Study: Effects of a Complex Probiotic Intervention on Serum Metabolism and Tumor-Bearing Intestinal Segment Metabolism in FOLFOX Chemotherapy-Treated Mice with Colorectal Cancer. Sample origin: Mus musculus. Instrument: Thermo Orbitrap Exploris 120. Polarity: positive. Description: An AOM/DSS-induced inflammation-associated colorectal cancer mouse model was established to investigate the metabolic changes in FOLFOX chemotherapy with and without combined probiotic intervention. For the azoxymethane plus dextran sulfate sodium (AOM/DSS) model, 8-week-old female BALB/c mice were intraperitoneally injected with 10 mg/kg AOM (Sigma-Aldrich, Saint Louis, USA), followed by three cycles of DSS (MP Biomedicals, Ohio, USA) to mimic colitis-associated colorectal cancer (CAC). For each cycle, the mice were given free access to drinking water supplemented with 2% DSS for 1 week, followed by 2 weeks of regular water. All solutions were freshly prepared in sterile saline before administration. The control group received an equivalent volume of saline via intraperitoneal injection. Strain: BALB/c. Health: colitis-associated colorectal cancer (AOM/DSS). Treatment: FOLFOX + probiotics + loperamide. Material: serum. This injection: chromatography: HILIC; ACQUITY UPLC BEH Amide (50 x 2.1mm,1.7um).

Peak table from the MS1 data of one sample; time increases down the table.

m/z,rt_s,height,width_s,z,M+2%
201.934,181,3.3e5,5,-,-
196.952,181,3.0e5,9,-,-
350.896,181,2.8e5,7,-,-
249.964,181,2.4e5,4,-,-
226.105,181,2.0e5,3,-,-
296.927,181,1.6e5,6,-,-
387.876,181,1.6e5,4,-,-
279.110,181,2.0e6,3,-,-
495.091,181,1.0e6,2,-,-
294.929,181,1.0e6,7,-,-
291.975,181,9.0e5,4,-,-
593.069,181,7.1e5,2,-,-
257.993,181,5.6e5,3,-,-
278.952,181,3.8e5,7,-,-
376.929,181,3.8e5,5,1,37
347.941,181,3.7e5,4,-,-
225.970,181,3.5e5,5,-,-
429.887,181,3.4e5,4,-,-
429.086,181,2.2e5,3,-,-
293.973,181,2.1e5,4,-,-
208.014,181,1.7e5,5,-,-
256.982,181,1.5e5,4,-,-
220.941,181,1.4e5,5,-,-
178.951,181,1.3e5,4,-,-
141.913,181,1.1e5,4,-,-
512.718,181,1.1e5,5,-,-
280.949,181,1.1e5,7,-,-
168.949,181,1.0e5,4,-,-
432.841,181,8.9e4,7,-,-
411.877,181,8.1e4,5,-,-
98.926,181,7.4e4,5,-,-
312.902,181,7.4e4,6,-,-
666.760,182,2.8e6,3,-,-
568.783,182,2.7e6,3,1,42
633.987,182,2.6e6,3,-,-
493.075,182,1.8e6,3,1,-
486.837,182,1.7e6,3,-,-
724.803,182,1.5e6,3,-,-
764.737,182,1.5e6,3,-,-
389.952,182,1.5e6,4,1,26
591.052,182,1.4e6,2,-,-
192.906,182,1.3e6,3,-,-
316.920,182,1.3e6,5,-,-
428.796,182,1.3e6,3,-,-
668.759,182,1.1e6,3,-,-
584.815,182,1.1e6,3,-,-
392.906,182,1.0e6,5,1,22
336.890,182,9.4e5,3,-,-
628.801,182,9.4e5,3,-,-
488.836,182,7.6e5,3,-,-
499.929,182,7.2e5,3,-,-
414.897,182,7.0e5,3,-,-
608.718,182,6.6e5,3,-,-
668.736,182,6.3e5,3,-,-
472.785,182,6.2e5,4,-,-
512.874,182,5.9e5,3,-,-
526.773,182,5.8e5,3,-,-
532.846,182,5.7e5,3,-,-
630.783,182,5.2e5,3,-,-
530.825,182,5.0e5,3,1,33
586.813,182,4.9e5,3,-,-
623.825,182,4.8e5,3,-,-
300.121,182,4.6e5,3,-,-
139.915,182,4.6e5,7,-,-
510.741,182,4.6e5,4,-,-
624.750,182,4.6e5,3,-,-
238.913,182,4.6e5,3,-,-
806.654,182,4.5e5,3,-,-
414.763,182,4.4e5,5,-,-
274.852,182,4.2e5,5,-,-
487.929,182,4.2e5,3,-,-
490.883,182,4.1e5,4,-,-
443.903,182,3.8e5,3,-,-
434.867,182,3.8e5,3,-,-
570.760,182,3.7e5,3,-,-
474.784,182,3.4e5,3,-,-
706.695,182,3.4e5,3,-,-
454.832,182,3.1e5,3,-,-
237.892,182,3.1e5,3,-,-
474.803,182,3.0e5,3,-,-
318.918,182,2.8e5,4,-,-
587.884,182,2.8e5,3,-,-
391.932,182,2.8e5,3,-,-
552.809,182,2.7e5,3,-,-
588.861,182,2.7e5,3,-,-
140.936,182,2.7e5,5,-,-
409.114,182,2.7e5,3,-,-
650.786,182,2.6e5,3,-,-
356.855,182,2.5e5,4,-,-
632.761,182,2.5e5,4,-,-
585.866,182,2.5e5,3,-,-
670.719,182,2.4e5,3,-,-
388.860,182,2.4e5,3,-,-
520.036,182,2.4e5,3,-,-
318.878,182,2.2e5,3,-,-
362.905,182,2.2e5,3,-,-
572.761,182,2.1e5,3,-,-
473.781,182,2.0e5,3,-,-
512.741,182,2.0e5,4,-,-
489.928,182,2.0e5,3,-,-
